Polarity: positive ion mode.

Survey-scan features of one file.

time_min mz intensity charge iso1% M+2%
2.19 203.083 2.6e1 - - -
2.21 481.098 2.6e1 - - -
2.25 399.126 2.2e1 - - -
2.26 268.101 2.2e1 - - -
2.27 275.108 7.4e1 - - -
2.27 160.078 3.1e1 - - -
2.28 203.139 7.8e1 - - -
2.28 296.122 4.4e1 - - -
2.28 209.048 3.7e1 - - -
2.31 538.129 6.1e1 - - -
2.31 181.064 2.0e1 - - -
2.33 189.125 7.6e1 - - -
2.33 388.222 5.4e1 - - -
2.33 283.130 7.8e1 - - -
2.36 179.049 5.7e1 - - -
2.36 243.050 2.6e1 - - -
2.36 297.109 2.3e1 1 26 -
2.37 271.075 6.6e1 - - -
2.37 314.183 3.3e1 - - -
2.38 166.088 2.0e1 - - -
2.39 141.960 4.2e1 - - -
2.39 162.025 2.1e1 - - -
2.40 217.154 6.4e1 - - -
2.40 179.053 4.4e1 - - -
2.40 318.170 4.1e1 - - -
2.40 130.968 3.8e1 - - -
2.40 535.125 2.3e1 - - -
2.41 328.197 4.8e1 - - -
2.41 215.143 2.7e1 - - -
2.42 321.098 6.8e1 - - -
2.44 169.052 4.9e1 - - -
2.44 143.067 3.2e1 - - -
2.44 187.059 2.6e1 - - -
2.45 281.114 3.1e1 - - -
2.46 141.963 3.5e1 - - -
2.46 138.052 2.0e1 - - -
2.47 113.965 4.6e1 - - -
2.48 128.952 3.5e1 - - -
2.48 275.113 2.4e1 - - -
2.49 116.070 4.9e1 - - -
2.52 141.959 4.0e1 - - -
2.52 318.175 2.3e1 - - -
2.55 131.050 7.0e1 - - -
2.55 103.054 4.9e1 - - -
2.55 107.049 3.0e1 - - -
2.55 482.197 2.0e1 - - -
2.56 338.103 9.0e1 - - -
2.56 452.172 6.2e1 - - -
2.57 389.204 2.2e1 - - -
2.58 188.037 2.9e1 - - -
2.59 137.060 6.1e1 - - -
2.59 195.126 2.6e1 - - -
2.60 344.087 7.2e1 - - -
2.60 375.193 2.8e1 - - -
2.60 745.371 5.4e1 1 51 -
2.60 206.044 4.2e1 - - -
2.62 332.190 2.7e1 - - -
2.63 332.184 2.2e1 - - -
2.65 369.995 7.6e1 - - -
2.65 155.034 5.1e1 - - -
2.65 137.025 3.0e1 - - -
2.66 382.167 5.3e1 - - -
2.66 261.045 5.2e1 - - -
2.66 249.124 3.8e1 - - -
2.66 355.100 3.5e1 - - -
2.66 195.125 2.9e1 - - -
2.66 203.140 9.0e1 - - -
2.67 171.065 3.2e1 - - -
2.67 157.133 2.1e1 - - -
2.68 165.055 3.8e1 - - -
2.68 130.968 3.6e1 - - -
2.71 461.218 2.7e1 - - -
2.71 422.158 8.1e1 - - -
2.72 405.155 4.5e1 - - -
2.73 173.129 3.9e1 - - -
2.73 201.122 3.1e1 - - -
2.74 281.149 4.6e1 - - -
2.74 251.071 2.1e1 - - -
2.75 141.963 3.0e1 - - -
2.76 447.143 3.8e1 - - -
2.77 247.128 3.0e1 - - -
2.77 259.044 2.4e1 - - -
2.78 158.962 6.4e1 - - -
2.78 243.134 4.4e1 - - -
2.78 322.214 3.8e1 - - -
2.78 516.236 3.0e1 - - -
2.79 516.228 4.3e1 - - -
2.81 111.023 2.0e1 - - -
2.82 130.966 3.8e1 - - -
2.84 346.196 2.5e1 - - -
2.85 219.049 2.5e1 - - -
2.86 132.102 4.3e1 - - -
2.88 189.122 4.7e1 - - -
2.88 186.958 2.2e1 - - -
2.88 816.413 1.9e1 - - -
2.89 235.144 8.3e1 - - -
2.90 130.969 3.7e1 - - -
2.90 360.220 2.4e1 - - -
2.91 231.174 5.0e1 - - -
2.92 113.965 5.2e1 - - -
2.92 179.128 2.1e1 - - -
2.93 342.211 6.6e1 - - -
2.93 229.157 3.4e1 - - -
2.93 335.111 8.1e1 1 15 -
2.93 350.067 7.4e1 - - -
2.93 243.134 6.8e1 - - -
2.93 135.102 6.0e1 - - -
2.94 328.195 2.0e1 - - -
2.99 235.063 2.9e1 - - -
3.01 128.954 4.1e1 - - -
3.02 158.961 5.6e1 - - -
3.03 130.968 3.7e1 - - -
3.03 141.960 3.5e1 - - -
3.10 253.121 7.5e1 - - -
3.11 158.963 7.4e1 - - -
3.12 157.085 5.0e1 - - -
3.12 379.136 4.0e1 - - -
3.14 332.183 4.2e1 - - -
3.15 309.143 2.1e1 - - -
3.16 303.143 3.0e1 - - -
3.18 623.210 4.9e1 - - -
3.19 223.106 4.1e1 - - -
3.20 146.063 6.6e1 - - -
3.21 141.960 3.6e1 - - -
3.21 190.085 2.1e1 - - -
3.22 353.089 7.1e1 - - -
3.22 207.067 5.9e1 - - -
3.22 427.068 4.1e1 - - -
3.22 420.143 4.1e1 - - -
3.22 165.055 3.3e1 - - -
3.22 442.020 2.7e1 - - -
3.23 443.026 3.4e1 - - -
3.23 113.059 2.2e1 - - -
3.24 267.137 6.9e1 - - -
3.24 295.164 4.9e1 - - -
3.25 599.167 6.2e1 - - -
3.26 599.160 5.0e1 - - -
3.28 743.209 6.0e1 - - -
3.29 111.020 2.0e1 - - -
3.30 338.092 8.4e1 1 19 -
3.31 374.229 3.5e1 - - -
3.32 277.115 5.2e1 - - -
3.32 171.066 5.7e1 - - -
3.32 170.058 3.7e1 - - -
3.32 513.061 3.1e1 - - -
3.32 457.075 3.0e1 - - -
3.33 130.969 4.4e1 - - -
3.34 261.144 4.7e1 - - -
3.34 128.951 3.5e1 - - -
3.35 727.209 4.9e1 - - -
3.35 209.158 3.6e1 - - -
3.35 568.294 3.1e1 - - -
3.35 605.187 2.6e1 - - -
3.35 222.115 2.0e1 - - -
3.36 191.142 2.3e1 - - -
3.37 459.185 2.5e1 - - -
3.37 130.966 3.5e1 - - -
3.38 581.152 6.9e1 - - -
3.38 524.737 4.5e1 2 61 -
3.38 743.186 3.0e1 - - -
3.39 158.964 6.7e1 - - -
3.40 389.240 4.0e1 - - -
3.41 552.252 5.2e1 - - -
3.41 333.153 2.3e1 - - -
3.43 341.139 4.8e1 - - -
3.43 147.045 4.8e1 - - -
3.43 395.135 4.6e1 - - -
3.44 111.022 2.2e1 - - -
3.46 128.954 3.1e1 - - -
3.48 259.113 4.4e1 - - -
3.49 584.178 2.5e1 - - -
3.50 158.965 6.8e1 - - -
3.50 130.969 3.9e1 - - -
3.50 374.228 3.9e1 - - -
3.50 565.171 1.9e1 - - -
3.51 565.155 2.8e1 - - -
3.51 344.184 1.9e1 - - -
3.54 158.962 7.5e1 - - -
3.54 457.110 6.8e1 - - -
3.55 457.116 7.1e1 - - -
3.55 671.272 3.9e1 - - -
3.56 743.204 9.1e1 1 36 -
3.56 117.091 6.7e1 - - -
3.56 594.805 5.9e1 - - -
3.56 363.104 5.5e1 - - -
3.56 127.075 4.2e1 - - -
3.57 262.111 3.7e1 - - -
3.57 440.192 2.2e1 - - -
3.58 128.952 2.9e1 - - -
3.58 186.959 2.6e1 - - -
3.59 377.180 4.8e1 - - -
3.60 619.103 2.7e1 - - -
3.60 461.114 2.2e1 - - -
3.61 607.602 7.4e1 2 121 -
3.61 597.146 5.5e1 - - -
3.61 634.062 5.2e1 - - -
3.61 1217.206 5.1e1 - - -
3.61 1794.365 4.2e1 1 115 95
3.61 1763.417 2.4e1 - - -
3.62 614.138 3.1e1 1 45 -
3.62 1199.256 2.2e1 - - -
3.64 437.174 5.3e1 - - -
3.64 130.160 2.5e1 - - -
3.65 177.054 8.7e1 - - -
3.66 295.169 6.2e1 - - -
3.66 565.166 4.4e1 - - -
3.66 347.071 2.0e1 - - -
3.67 845.205 2.2e1 - - -
3.67 391.091 2.0e1 - - -
3.68 293.116 5.1e1 - - -
3.68 431.100 2.8e1 - - -
3.69 191.144 7.5e1 - - -
3.69 611.155 6.3e1 - - -
3.70 263.141 3.7e1 - - -
3.70 774.222 3.3e1 - - -
3.70 128.953 3.0e1 - - -
3.71 402.157 3.0e1 - - -
3.75 667.848 2.2e1 - - -
3.76 130.969 4.2e1 - - -
3.77 245.190 5.2e1 - - -
3.77 128.950 3.9e1 - - -
3.78 409.190 3.0e1 - - -
3.80 772.333 2.1e1 - - -
3.81 585.154 6.3e1 - - -
3.81 1216.227 6.1e1 - - -
3.81 584.537 5.8e1 - - -
3.81 581.873 5.2e1 - - -
3.81 607.602 5.0e1 - - -
3.81 681.082 4.7e1 - - -
3.81 681.068 5.8e1 - - -
3.81 614.153 5.4e1 - - -
3.81 1795.360 4.8e1 1 81 -
3.81 619.115 3.2e1 - - -
3.81 318.205 2.7e1 - - -
3.81 724.059 2.1e1 - - -
3.84 728.204 7.6e1 - - -
3.86 583.527 9.1e1 - - -
3.86 988.315 5.3e1 - - -
3.86 461.107 5.3e1 - - -
3.86 986.311 4.0e1 - - -
3.86 473.251 2.8e1 - - -
3.86 1774.445 2.2e1 - - -
3.86 545.141 2.0e1 - - -
3.86 597.147 7.1e1 - - -
3.86 604.130 6.1e1 1 43 -
3.86 1744.458 3.7e1 - - -
3.87 1199.230 7.4e1 - - -
3.87 1779.385 3.3e1 - - -
3.88 422.159 8.8e1 - - -
3.88 1147.302 7.8e1 - - -
3.88 1711.462 7.4e1 - - -
3.88 341.143 4.7e1 - - -
3.88 600.111 4.1e1 - - -
3.88 601.101 2.5e1 - - -
3.88 620.092 2.4e1 - - -
3.88 599.616 2.4e1 - - -
3.88 1732.408 2.3e1 - - -
3.89 591.612 3.3e1 - - -
3.90 593.117 3.4e1 - - -
3.90 445.118 3.3e1 - - -
3.90 529.128 2.4e1 - - -
3.91 625.168 4.6e1 1 29 -
3.91 349.144 2.6e1 - - -
3.92 1230.232 2.8e1 - - -
3.92 667.112 6.4e1 - - -
3.92 773.212 2.0e1 - - -
3.92 1053.293 2.0e1 - - -
3.93 1885.416 5.0e1 - - -
3.93 615.306 3.9e1 - - -
3.93 649.118 3.7e1 - - -
3.93 645.165 2.9e1 - - -
3.93 1853.500 2.4e1 - - -
3.93 1272.235 2.0e1 - - -
3.94 447.096 5.5e1 - - -
3.95 668.100 2.2e1 - - -
3.96 787.206 4.8e1 - - -
3.97 365.141 2.5e1 - - -
3.97 179.074 2.0e1 - - -
3.97 141.961 2.7e1 - - -
3.97 177.058 2.6e1 - - -
3.98 552.304 5.1e1 - - -
3.99 175.149 7.5e1 - - -
4.00 583.166 3.5e1 - - -
4.00 355.072 3.3e1 - - -
4.00 128.951 3.2e1 - - -
4.00 577.158 2.1e1 - - -
4.01 338.064 4.1e1 - - -
4.01 111.019 2.4e1 - - -
4.02 263.141 3.6e1 - - -
4.03 207.141 5.7e1 - - -
4.03 401.165 2.5e1 - - -
4.04 272.112 7.1e1 - - -
4.04 128.956 2.5e1 - - -
4.06 451.124 8.7e1 - - -
4.06 1182.211 6.6e1 1 97 -
4.06 567.476 4.7e1 - - -
4.06 665.084 3.6e1 - - -
4.07 603.109 4.7e1 - - -
4.07 1521.291 3.6e1 - - -
4.08 569.179 6.8e1 - - -
4.08 1295.198 5.3e1 - - -
4.08 377.028 2.0e1 - - -
4.09 434.020 8.2e1 - - -
4.09 1071.124 5.6e1 - - -
4.09 361.052 5.3e1 - - -
4.09 304.166 4.9e1 - - -
4.09 436.014 3.7e1 - - -
4.10 293.067 6.0e1 - - -
4.11 1178.156 5.0e1 - - -
4.12 840.082 7.8e1 - - -
4.12 450.442 5.5e1 - - -
4.12 322.178 5.0e1 - - -
4.12 592.250 3.5e1 - - -
4.13 151.040 3.4e1 - - -
4.13 593.150 2.3e1 - - -
4.14 1067.182 5.0e1 - - -
4.14 375.128 4.1e1 - - -
4.14 883.423 3.4e1 - - -
4.14 1035.235 4.3e1 - - -
4.15 1167.256 3.7e1 - - -
4.16 565.719 8.6e1 - - -
4.16 445.114 7.9e1 - - -
4.16 1716.462 4.1e1 - - -
4.16 659.096 2.0e1 - - -
4.17 1747.377 7.9e1 1 67 49
4.17 619.077 5.8e1 1 41 -
4.17 665.085 2.7e1 - - -
4.18 566.380 8.3e1 - - -
4.18 592.117 6.4e1 2 48 -
4.18 603.108 5.1e1 - - -
4.19 664.071 4.8e1 - - -
4.19 593.121 4.6e1 - - -
4.19 867.286 2.7e1 - - -
4.19 708.067 2.3e1 - - -
4.19 181.051 5.1e1 - - -
4.21 159.103 4.8e1 - - -
4.22 113.963 4.6e1 - - -
4.22 577.145 2.4e1 - - -
4.22 665.236 2.4e1 - - -
4.22 141.961 2.3e1 - - -
4.23 177.057 2.6e1 - - -
4.23 450.104 2.5e1 - - -
4.24 593.156 4.1e1 - - -
4.24 330.244 2.9e1 - - -
4.25 612.159 4.7e1 - - -
4.25 592.257 2.9e1 - - -
4.25 168.064 3.2e1 - - -
4.28 415.101 2.2e1 - - -
4.29 1836.411 9.0e1 1 122 71
4.29 563.208 2.7e1 - - -
4.30 1061.515 5.3e1 - - -
4.30 1806.492 2.9e1 - - -
4.30 1247.254 2.6e1 - - -
4.31 633.125 4.2e1 - - -
4.31 435.218 4.2e1 - - -
4.31 918.370 3.9e1 1 38 -
4.31 325.044 2.2e1 - - -
4.33 666.202 5.2e1 - - -
4.33 279.170 4.8e1 - - -
4.33 578.165 2.7e1 - - -
4.35 128.952 3.9e1 - - -
4.35 612.169 2.9e1 - - -
4.36 158.960 6.5e1 - - -
4.36 130.966 4.3e1 - - -
4.36 608.960 3.1e1 - - -
4.36 141.957 2.2e1 - - -
4.36 627.155 2.2e1 - - -
4.37 612.159 2.4e1 - - -
4.39 518.216 7.5e1 - - -
4.39 337.063 6.3e1 - - -
4.39 105.033 5.5e1 - - -
4.39 128.956 2.7e1 - - -
4.39 799.148 2.2e1 - - -
4.40 755.178 8.5e1 - - -
4.40 536.227 7.8e1 - - -
4.40 771.215 7.2e1 1 61 -
4.41 1543.402 5.0e1 1 108 -
4.41 1403.365 3.2e1 - - -
4.41 773.202 2.3e1 - - -
4.41 1381.378 8.4e1 - - -
4.42 1873.522 7.8e1 1 71 -
4.42 1273.307 5.1e1 - - -
4.42 1573.405 4.2e1 - - -
4.42 802.196 2.4e1 - - -
4.43 373.244 5.3e1 - - -
4.43 801.176 4.6e1 - - -
4.43 1464.289 3.6e1 - - -
4.43 1926.427 3.5e1 - - -
4.43 842.114 2.1e1 - - -
4.44 219.103 7.8e1 - - -
4.44 624.169 4.7e1 - - -
4.44 663.133 4.7e1 - - -
4.44 631.178 3.6e1 - - -
4.44 657.170 3.4e1 - - -
4.44 545.202 3.4e1 - - -
4.44 820.192 3.0e1 - - -
4.46 565.160 8.8e1 - - -
4.46 155.036 2.3e1 - - -
4.47 804.088 2.4e1 - - -
4.48 365.082 4.9e1 - - -
